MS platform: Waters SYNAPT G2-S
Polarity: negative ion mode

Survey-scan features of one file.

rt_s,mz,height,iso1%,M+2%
164,136.984,3.7e2,-,-
164,326.846,3.7e2,-,-
164,276.899,2.5e2,-,-
164,521.768,2.3e2,-,-
164,667.706,2.3e2,-,-
164,505.811,2.1e2,-,-
164,407.824,2.0e2,-,-
165,318.890,4.7e2,-,-
165,321.891,3.9e2,-,-
165,342.837,3.8e2,-,-
165,261.851,2.8e2,-,-
165,178.949,2.5e2,-,-
165,455.785,2.3e2,-,-
165,306.866,2.2e2,-,-
165,323.900,2.2e2,-,-
165,189.934,2.1e2,-,-
165,161.924,1.9e2,-,-
165,234.871,1.6e2,-,-
166,618.769,3.3e2,-,-
166,398.837,2.9e2,-,-
166,364.808,2.7e2,-,-
166,255.235,2.6e2,-,-
166,292.872,2.2e2,-,-
166,494.795,1.8e2,-,-
166,237.926,1.4e2,-,-
167,310.862,4.5e2,-,-
167,340.857,3.7e2,-,-
167,371.852,2.5e2,-,-
168,96.960,1.0e3,-,-
168,180.913,4.2e2,-,-
168,291.884,3.9e2,-,-
168,339.835,3.6e2,-,-
168,236.929,3.5e2,-,-
168,404.846,2.5e2,-,-
168,165.903,2.3e2,-,-
168,206.920,2.0e2,-,-
168,350.829,1.8e2,-,-
168,252.829,1.6e2,-,-
169,466.816,4.5e2,-,-
169,332.863,3.2e2,-,-
